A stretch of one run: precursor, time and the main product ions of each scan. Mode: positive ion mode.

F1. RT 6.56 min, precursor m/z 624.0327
above 60% of base peak: 622.0286
5-25%: 540.0057, 558.0164
below 5%: 393.9690, 413.9775, 455.9866, 475.9935, 477.9905

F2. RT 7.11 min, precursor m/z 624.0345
above 60% of base peak: 622.0284
5-25%: 540.0040
below 5%: 393.9690, 475.9946, 477.9868, 558.0149

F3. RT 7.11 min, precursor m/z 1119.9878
above 60% of base peak: 120.0805, 229.0822, 244.0943, 357.1391, 470.2197
25-60%: 133.0597, 136.0746, 147.1110, 199.1063, 201.0876, 229.1187, 231.0974, 246.1112, 340.1506, 358.1423, 571.2661, 581.2758, 709.3337

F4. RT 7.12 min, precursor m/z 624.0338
above 60% of base peak: 622.0291
5-25%: 477.9865, 540.0055, 558.0161
below 5%: 331.9532, 393.9707, 455.9862, 475.9951

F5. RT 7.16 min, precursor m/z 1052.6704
above 60% of base peak: 244.0919
25-60%: 120.0800, 136.0744, 199.1078, 229.0818, 229.1166, 246.1086, 357.1381, 357.1740, 374.1782, 470.2242
5-25%: 129.1019, 159.0776, 187.1430, 216.0945, 227.1041, 295.1018, 709.3316

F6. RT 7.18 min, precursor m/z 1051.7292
above 60% of base peak: 120.0794, 244.0926
25-60%: 129.1004, 159.0734, 227.1034, 229.0813, 319.1984, 357.1375, 470.2248
5-25%: 147.1102, 173.0531, 199.1082, 242.1481, 246.1051, 286.1386, 411.2214, 581.2769, 957.9421

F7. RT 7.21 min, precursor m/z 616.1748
above 60% of base peak: 616.1738
25-60%: 557.1619
5-25%: 122.0206, 146.9990, 159.0756, 332.8853, 345.3864, 365.3743, 395.8676, 398.7873, 399.4116, 414.3448, 437.5334, 449.5500, 458.9198, 558.1548, 559.1702, 614.1871

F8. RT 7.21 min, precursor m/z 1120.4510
above 60% of base peak: 244.0917, 246.1080, 357.1395
25-60%: 133.0589, 136.0755, 159.0762, 218.1537, 226.1146, 227.1014, 229.0837, 313.1162, 326.1677, 340.1599, 470.2241, 543.2576, 554.2470, 581.2750, 994.4618

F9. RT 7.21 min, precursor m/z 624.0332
above 60% of base peak: 622.0279
5-25%: 477.9863, 540.0052
below 5%: 475.9922, 541.0054, 558.0178

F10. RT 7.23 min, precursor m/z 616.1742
above 60% of base peak: 616.1733
25-60%: 557.1601
5-25%: 483.1542, 558.1611, 614.1785
below 5%: 353.3695, 364.8192, 387.1179, 392.8284, 396.9296, 431.2369, 470.1194, 498.1580, 499.1493, 543.1597, 555.1620, 556.1791, 559.1751

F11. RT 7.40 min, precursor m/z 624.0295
above 60% of base peak: 622.0291
5-25%: 540.0054
below 5%: 477.9889

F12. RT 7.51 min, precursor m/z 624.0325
above 60% of base peak: 622.0294
5-25%: 477.9899, 540.0067
below 5%: 413.9782, 455.9828, 475.9941, 558.0148, 624.0302

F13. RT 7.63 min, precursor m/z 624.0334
above 60% of base peak: 622.0288
5-25%: 540.0049, 558.0150
below 5%: 331.9548, 393.9692, 475.9947, 477.9883

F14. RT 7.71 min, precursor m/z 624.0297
above 60% of base peak: 622.0289
5-25%: 540.0066, 558.0151
below 5%: 393.9692, 475.9922, 477.9899, 624.0324

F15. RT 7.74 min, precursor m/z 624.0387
above 60% of base peak: 622.0295
5-25%: 540.0052
below 5%: 393.9670, 413.9794, 455.9843, 477.9873, 558.0173, 624.0327

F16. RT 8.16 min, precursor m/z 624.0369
above 60% of base peak: 622.0293
5-25%: 540.0066, 558.0158
below 5%: 393.9705, 455.9883, 475.9935, 477.9901, 624.0316

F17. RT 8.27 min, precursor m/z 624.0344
above 60% of base peak: 622.0287
5-25%: 477.9878, 540.0048
below 5%: 455.9884, 475.9922, 558.0187

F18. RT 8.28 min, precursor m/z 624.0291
above 60% of base peak: 622.0287
5-25%: 540.0059
below 5%: 393.9687, 413.9781, 477.9890, 558.0153

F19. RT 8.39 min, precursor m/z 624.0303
above 60% of base peak: 622.0289
5-25%: 540.0045
below 5%: 393.9684, 455.9845, 477.9879, 558.0169

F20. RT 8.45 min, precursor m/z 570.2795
above 60% of base peak: 184.0735
25-60%: 313.2750
5-25%: 98.9854, 117.0701, 121.0989, 129.0658, 131.0939, 155.0037, 185.0763, 201.1347, 226.2287, 251.0152, 299.1213, 311.2314, 385.2722, 389.4751, 477.4929, 485.3355

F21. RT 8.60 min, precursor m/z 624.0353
above 60% of base peak: 622.0294
5-25%: 540.0076, 558.0160
below 5%: 393.9671, 455.9864, 475.9934, 477.9900

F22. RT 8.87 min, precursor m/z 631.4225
above 60% of base peak: 335.1879
25-60%: 317.1789, 353.1959
5-25%: 317.2952, 318.1775, 319.1838, 336.1914, 354.1990, 371.2094, 563.0030, 595.4035
below 5%: 242.0007, 337.2181, 388.0155, 426.8470, 519.0756, 543.7477, 594.6459

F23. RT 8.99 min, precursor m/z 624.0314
above 60% of base peak: 622.0284
5-25%: 540.0056
below 5%: 455.9878, 475.9923, 477.9887, 558.0109, 624.0325

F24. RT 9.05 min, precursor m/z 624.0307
above 60% of base peak: 622.0292
5-25%: 540.0067
below 5%: 393.9644, 413.9745, 477.9888, 558.0201, 624.0337

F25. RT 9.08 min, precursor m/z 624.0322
above 60% of base peak: 622.0287
5-25%: 393.9720, 477.9901, 540.0034
below 5%: 455.9865, 558.0136

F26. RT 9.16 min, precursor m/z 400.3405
above 60% of base peak: 400.3386
5-25%: 115.9641, 117.9542, 133.9711, 135.0033, 144.1004, 162.1149, 188.9205, 211.0056, 212.8367, 217.8835, 239.2354, 257.2467, 304.8763, 341.2630, 342.1726, 342.2855, 359.1924

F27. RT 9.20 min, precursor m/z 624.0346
above 60% of base peak: 622.0289
5-25%: 477.9879, 540.0057
below 5%: 331.9572, 393.9712, 413.9779, 475.9928, 558.0154

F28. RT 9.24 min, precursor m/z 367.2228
above 60% of base peak: 105.0706, 140.9197, 227.9412, 237.9464, 277.9551, 324.2456, 349.2068, 365.2076, 367.2209
25-60%: 170.9102, 178.0818, 197.9865, 208.9292, 236.8915, 279.9295, 289.9271, 326.1046, 345.1980

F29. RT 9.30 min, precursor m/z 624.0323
above 60% of base peak: 622.0288
5-25%: 540.0063
below 5%: 477.9882, 558.0099, 624.0349

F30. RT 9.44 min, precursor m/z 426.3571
above 60% of base peak: 426.3548
5-25%: 121.0991, 135.1161, 144.0968, 153.1329, 171.9160, 184.0754, 185.0433, 209.0126, 210.9796, 213.1126, 243.0296, 247.2393, 261.1393, 271.0308, 301.1382, 367.1953, 368.2733

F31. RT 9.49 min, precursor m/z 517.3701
above 60% of base peak: 517.3718
5-25%: 149.0210, 279.9131, 301.1454, 324.3678, 346.8532, 348.8837, 351.2855, 361.0093, 362.9973, 383.0878, 391.8119, 396.8746, 408.0538, 428.3905, 438.3337, 473.8601, 479.3073

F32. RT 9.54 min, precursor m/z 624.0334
above 60% of base peak: 622.0305
5-25%: 477.9891, 540.0062, 558.0122
below 5%: 393.9690, 455.9876, 624.0338

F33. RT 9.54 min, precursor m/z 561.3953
above 60% of base peak: 561.3949
5-25%: 104.1059, 146.0620, 197.9922, 236.9345, 248.9030, 271.9754, 281.1531, 283.2259, 307.0453, 307.2511, 334.1542, 344.0898, 398.8435, 405.1082, 414.4629, 475.6900, 496.0928

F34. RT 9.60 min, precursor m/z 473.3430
above 60% of base peak: 473.3414
5-25%: 153.0026, 195.9978, 235.9247, 240.2763, 249.9413, 279.0082, 280.9830, 293.9124, 329.3729, 331.3408, 332.8495, 336.0488, 350.9052, 354.0588, 356.2604, 366.9173, 388.2823

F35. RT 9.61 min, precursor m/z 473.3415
above 60% of base peak: 473.3417
5-25%: 191.0394, 244.9262, 267.1169, 276.0938, 287.9246, 296.8850, 320.9788, 350.1079, 354.8983, 357.9266, 373.9809, 382.9712, 386.8719, 397.9857, 407.8409, 413.0504, 425.2657

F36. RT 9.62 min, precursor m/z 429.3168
above 60% of base peak: 429.3164
5-25%: 136.0740, 188.9155, 218.9044, 232.8778, 259.9638, 283.1056, 285.8783, 287.9434, 287.9989, 306.9514, 310.0695, 323.9845, 324.3301, 328.0488, 328.0992, 340.2026, 391.0049

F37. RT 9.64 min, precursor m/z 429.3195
above 60% of base peak: 429.3157
5-25%: 101.9509, 136.9320, 177.1669, 199.0158, 203.0368, 222.9778, 246.8986, 264.8609, 285.1770, 301.1662, 309.8592, 332.3632, 332.8387, 333.3871, 349.9738, 370.8468, 384.4327

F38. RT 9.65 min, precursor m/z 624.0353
above 60% of base peak: 622.0296
5-25%: 477.9916, 540.0045
below 5%: 393.9725, 455.9870, 475.9934, 558.0154

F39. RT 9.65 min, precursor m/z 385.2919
above 60% of base peak: 385.2930
5-25%: 137.0205, 174.9697, 186.0357, 191.9840, 201.9012, 219.0634, 241.1687, 246.8580, 259.9348, 276.9874, 312.9111, 317.1652, 327.8829, 330.0704, 339.2194, 355.2244, 377.9671

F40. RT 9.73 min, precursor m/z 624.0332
above 60% of base peak: 622.0292
5-25%: 540.0038, 558.0162
below 5%: 393.9700, 477.9882

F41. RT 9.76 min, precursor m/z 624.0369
above 60% of base peak: 622.0294
5-25%: 540.0062, 558.0182, 624.0300
below 5%: 289.9416, 477.9886

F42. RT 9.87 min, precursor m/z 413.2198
above 60% of base peak: 293.1777, 311.1890
25-60%: 329.1985
5-25%: 112.9900, 179.9593, 183.9783, 221.9715, 252.9045, 283.8694, 294.1823, 295.1982, 304.0396, 312.1895, 313.1913, 317.9621, 320.8737, 330.2047, 337.2094

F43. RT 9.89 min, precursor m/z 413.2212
above 60% of base peak: 293.1771, 311.1884
25-60%: 312.1886, 329.1999
5-25%: 123.0121, 130.9982, 158.9980, 193.0432, 223.9386, 229.8895, 233.1115, 278.9449, 294.1832, 321.0533, 329.9725, 330.2049, 337.2046, 339.2155

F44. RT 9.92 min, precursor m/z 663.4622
above 60% of base peak: 663.4661
25-60%: 622.0327
5-25%: 198.9903, 301.9159, 318.9102, 449.2466, 453.1486, 455.6814, 461.0672, 468.5417, 476.1761, 502.7820, 509.5566, 539.9755, 540.5084, 596.8699, 602.9729, 615.2722

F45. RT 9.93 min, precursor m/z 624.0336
above 60% of base peak: 622.0288
5-25%: 540.0043
below 5%: 415.9725, 475.9983, 477.9864, 558.0201

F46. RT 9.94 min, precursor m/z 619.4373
above 60% of base peak: 540.0045
25-60%: 393.9704, 455.9891, 475.9902, 477.9889, 558.0113, 619.4391
5-25%: 125.9902, 291.9349, 292.9220, 309.9490, 349.9647, 351.9620, 371.9690, 411.9893, 413.9749, 415.9736, 457.9768

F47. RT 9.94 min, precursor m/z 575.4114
above 60% of base peak: 575.4134
5-25%: 104.1058, 222.9034, 342.8320, 350.8192, 357.0872, 373.9344, 384.0309, 401.4431, 421.4203, 428.4727, 440.3275, 441.3430, 443.0002, 463.9136, 464.8615, 493.9806, 498.0185

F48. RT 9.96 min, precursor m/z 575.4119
above 60% of base peak: 575.4077
5-25%: 130.0660, 164.0109, 169.0526, 312.9039, 313.1398, 316.1744, 323.8839, 362.1786, 372.4157, 389.4124, 390.7961, 417.8326, 450.0233, 457.8210, 467.4052, 496.8378, 500.0147

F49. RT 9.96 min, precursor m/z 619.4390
above 60% of base peak: 540.0054
25-60%: 393.9678, 475.9938, 477.9906, 558.0165
5-25%: 245.9375, 289.9404, 291.9299, 292.9243, 351.9638, 371.9601, 373.9692, 413.9761, 415.9662, 455.9876, 457.9778, 541.0096, 619.4313

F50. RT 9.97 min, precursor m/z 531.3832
above 60% of base peak: 531.3859
5-25%: 156.9443, 230.8744, 280.9262, 287.8669, 296.9396, 304.8000, 320.8894, 337.1989, 344.0307, 345.3313, 366.9171, 382.9669, 395.9908, 408.4397, 424.0883, 446.8035, 497.1439

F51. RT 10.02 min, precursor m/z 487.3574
above 60% of base peak: 487.3567
5-25%: 131.0074, 134.9178, 172.9406, 204.9526, 206.9290, 226.9089, 237.1551, 268.0673, 306.1531, 345.8789, 357.9489, 362.9289, 365.8923, 371.0037, 416.4993, 433.4139, 458.4600

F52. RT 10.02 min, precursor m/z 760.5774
above 60% of base peak: 184.0727
5-25%: 98.9899, 185.0771, 433.4015, 447.8769, 459.7692, 477.5757, 491.8905, 496.4563, 548.0117, 551.4928, 596.7776, 611.9840, 615.5093, 635.2727, 656.2759, 662.6389, 760.5731

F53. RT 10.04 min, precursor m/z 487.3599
above 60% of base peak: 487.3590
5-25%: 98.9939, 107.9586, 165.0883, 253.1420, 302.9787, 314.9492, 320.3873, 339.0764, 342.8654, 343.0754, 348.0329, 348.0960, 366.0247, 370.6513, 379.2683, 389.0275, 398.4066

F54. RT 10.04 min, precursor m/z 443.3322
above 60% of base peak: 443.3345
5-25%: 112.9914, 168.1428, 184.9433, 198.9989, 209.9230, 225.9028, 234.0454, 240.0882, 247.9567, 288.9012, 296.0008, 320.1983, 331.9569, 350.4207, 350.8977, 397.1910, 439.8392

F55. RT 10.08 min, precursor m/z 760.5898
above 60% of base peak: 184.0732
5-25%: 98.0969, 124.9957, 405.3005, 409.3976, 423.0193, 425.0398, 506.2646, 506.8918, 519.0712, 545.8382, 551.9227, 587.3975, 589.9374, 616.9373, 626.2358, 633.3881, 637.0197

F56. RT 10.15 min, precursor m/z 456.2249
above 60% of base peak: 319.1950, 337.2051
5-25%: 150.8538, 175.9873, 200.9182, 257.0208, 274.9407, 280.8729, 289.0094, 338.2097, 340.0406, 355.2176, 373.0728, 375.2164, 402.1014, 413.2092, 417.1698, 456.2249

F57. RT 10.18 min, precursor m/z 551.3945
above 60% of base peak: 374.2571
25-60%: 131.0005, 197.1184, 319.1943, 337.2043, 374.7588
5-25%: 149.0113, 206.1245, 243.1435, 263.2349, 320.1971, 337.2715, 338.2069, 355.2159, 375.2567, 376.2544, 393.2301
below 5%: 184.0714

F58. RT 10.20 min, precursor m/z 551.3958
above 60% of base peak: 374.2579
25-60%: 131.0006, 197.1183, 319.1943, 337.2043, 374.7596
5-25%: 149.0115, 161.1322, 198.1218, 206.1245, 243.1427, 263.2362, 320.1953, 337.2707, 338.2075, 375.2589, 375.7597, 393.2258

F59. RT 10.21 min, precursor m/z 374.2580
above 60% of base peak: 131.0010, 319.1941, 337.2043
5-25%: 95.0833, 109.0999, 112.9899, 149.0109, 197.1184, 206.1249, 223.0479, 263.2346, 320.1965, 338.2108, 339.2071, 355.2159
below 5%: 121.1009, 243.1408, 374.2592

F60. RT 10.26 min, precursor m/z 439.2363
above 60% of base peak: 319.1946, 337.2030
5-25%: 178.0176, 303.2000, 320.1967, 338.2071, 355.2122
below 5%: 83.0060, 95.0826, 131.0083, 221.0799, 221.9982, 319.0455, 321.2012, 356.2209, 364.9604, 393.2243, 400.8256

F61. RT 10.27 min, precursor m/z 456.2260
above 60% of base peak: 319.1937, 337.2050
25-60%: 338.2076
5-25%: 174.9882, 185.0083, 187.0306, 215.0872, 320.1972, 321.2034, 335.1758, 339.2027, 353.8229, 355.2107, 356.2170, 357.2197, 393.2318, 404.1953, 424.7241

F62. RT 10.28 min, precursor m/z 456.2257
above 60% of base peak: 319.1945, 337.2059
5-25%: 125.0002, 162.9524, 237.1032, 244.0797, 252.0761, 254.9057, 291.2028, 299.0872, 311.1815, 320.1965, 321.2085, 335.1642, 338.2108, 342.3940, 355.2105, 356.8017

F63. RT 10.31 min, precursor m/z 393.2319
above 60% of base peak: 267.1609, 285.1720, 303.1823
5-25%: 116.0006, 131.0016, 134.9156, 155.0280, 189.0183, 193.1302, 237.0388, 253.0756, 268.1650, 301.0834, 304.1832, 319.1906, 329.9692, 337.2064, 391.3985

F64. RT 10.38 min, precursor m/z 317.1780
above 60% of base peak: 317.1784
5-25%: 105.0686, 110.9734, 119.0182, 147.0450, 151.0126, 153.0223, 161.0373, 168.1023, 172.0466, 181.0544, 197.0844, 213.1302, 253.1103, 273.1255, 301.1489, 307.1535, 315.1594

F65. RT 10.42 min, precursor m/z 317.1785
above 60% of base peak: 317.1771
5-25%: 105.0007, 109.0990, 110.9754, 121.0335, 130.0524, 133.0312, 135.0846, 140.0187, 154.0262, 159.0909, 168.0430, 168.0968, 193.0554, 248.1165, 249.1167, 279.1303, 315.1661

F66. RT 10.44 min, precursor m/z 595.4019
above 60% of base peak: 317.1784
25-60%: 318.1815, 335.1876
5-25%: 319.1809, 336.1909, 367.1917
below 5%: 145.0391, 151.0003, 157.1115, 244.8918, 254.1372, 317.3423, 337.1893, 354.2157, 413.2726, 419.0093, 502.1087, 522.6732

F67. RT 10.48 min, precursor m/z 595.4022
above 60% of base peak: 317.1779, 335.1883
25-60%: 318.1780
5-25%: 197.9867, 226.0943, 283.1390, 301.2076, 303.9981, 308.8825, 319.1885, 331.2212, 336.1884, 345.2169, 359.1965, 409.1924, 421.1305, 467.8229, 513.1394

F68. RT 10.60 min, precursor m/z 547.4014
above 60% of base peak: 293.1779, 311.1888
25-60%: 329.1998
5-25%: 294.1824, 312.1905, 330.2033, 545.3903

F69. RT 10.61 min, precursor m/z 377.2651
above 60% of base peak: 293.1771, 311.1880
25-60%: 329.1984
5-25%: 294.1836, 295.1793, 295.2101, 312.1954, 313.2072, 377.2644
below 5%: 92.9829, 97.9734, 163.0894, 243.2033, 282.1014, 291.1580, 327.6915, 330.2004, 352.2220

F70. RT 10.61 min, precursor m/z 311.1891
above 60% of base peak: 293.1768, 311.1890
5-25%: 110.9782, 139.0031, 175.0195, 175.9925, 180.9922, 184.9878, 190.0939, 212.1171, 227.0946, 230.1037, 238.0630, 239.0313, 247.1454, 260.0533, 294.1771, 295.1977

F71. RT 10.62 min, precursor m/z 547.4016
above 60% of base peak: 293.1787, 311.1894
25-60%: 329.2004
5-25%: 294.1821, 312.1924, 330.2024

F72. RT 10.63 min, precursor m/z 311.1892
above 60% of base peak: 311.1868
25-60%: 293.1790
5-25%: 95.0846, 110.9800, 130.9960, 136.9901, 159.0080, 166.8754, 184.9865, 187.0680, 195.1081, 201.0902, 225.0718, 249.9254, 252.1390, 252.1706, 278.1974, 294.1812

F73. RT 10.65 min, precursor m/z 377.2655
above 60% of base peak: 293.1785, 311.1898
25-60%: 329.1998
5-25%: 294.1846, 297.1626, 312.1907, 330.2004, 377.2657
below 5%: 142.0237, 193.0941, 211.0563, 295.2176, 313.2255, 314.1196, 331.2206

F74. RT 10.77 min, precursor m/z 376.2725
above 60% of base peak: 321.2103, 339.2208
25-60%: 131.0010, 340.2260, 357.2309
5-25%: 112.0313, 149.0104, 198.1288, 207.1386, 223.0484, 244.1482, 293.1740, 311.1901, 322.2179, 323.2162, 339.2892, 341.2255, 343.2032

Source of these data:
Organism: Mus musculus
Instrument: maXis
Preparation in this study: Aqueous and organic extraction fractions; LC-MS on a Bruker maXis QTOF.
Extract: aqueous
Study: Mouse dataset
Tags: Mouse
Accession: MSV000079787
